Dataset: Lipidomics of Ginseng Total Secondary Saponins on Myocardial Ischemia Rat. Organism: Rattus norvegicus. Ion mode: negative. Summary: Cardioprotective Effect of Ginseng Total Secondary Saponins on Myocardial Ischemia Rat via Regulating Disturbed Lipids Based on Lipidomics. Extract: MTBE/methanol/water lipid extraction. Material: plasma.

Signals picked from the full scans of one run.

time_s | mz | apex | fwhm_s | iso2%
680 | 897.636 | 5.4e3 | 5 | -
680 | 673.394 | 1.8e3 | 5 | -
681 | 790.458 | 8.7e3 | 5 | -
681 | 800.487 | 6.1e3 | 4 | -
681 | 881.520 | 2.3e3 | 7 | -
681 | 925.524 | 2.0e3 | 8 | -
682 | 720.444 | 6.8e3 | 5 | -
682 | 669.446 | 4.0e3 | 5 | -
684 | 573.321 | 4.6e3 | 11 | -
684 | 723.147 | 4.1e3 | 8 | -
684 | 672.150 | 3.2e3 | 8 | -
688 | 762.509 | 3.6e3 | 9 | -
688 | 743.535 | 2.2e3 | 11 | -
690 | 842.557 | 4.2e3 | 5 | -
691 | 591.464 | 3.8e3 | 7 | -
692 | 731.535 | 5.5e3 | 4 | -
693 | 610.350 | 7.2e3 | 4 | -
693 | 857.520 | 5.8e3 | 7 | -
693 | 782.498 | 3.9e3 | 8 | -
693 | 896.546 | 3.0e3 | 4 | -
693 | 769.552 | 2.2e3 | 9 | -
693 | 763.512 | 1.6e3 | 9 | -
694 | 814.502 | 1.0e4 | 10 | -
694 | 804.474 | 9.8e3 | 5 | 26
694 | 568.363 | 6.9e3 | 21 | -
694 | 649.433 | 5.5e3 | 4 | -
694 | 854.500 | 3.6e3 | 4 | -
695 | 882.491 | 3.5e3 | 5 | -
696 | 901.547 | 2.6e3 | 5 | -
697 | 855.504 | 1.0e4 | 10 | -
697 | 666.473 | 5.9e3 | 5 | -
699 | 845.508 | 5.4e3 | 7 | -
699 | 744.424 | 2.5e3 | 14 | -
700 | 872.546 | 9.0e3 | 8 | -
700 | 787.523 | 7.9e3 | 4 | -
702 | 830.500 | 1.3e4 | 4 | -
702 | 939.643 | 1.3e4 | 12 | 26
702 | 831.504 | 1.3e4 | 7 | -
702 | 709.506 | 1.1e4 | 5 | -
702 | 922.563 | 1.0e4 | 3 | -
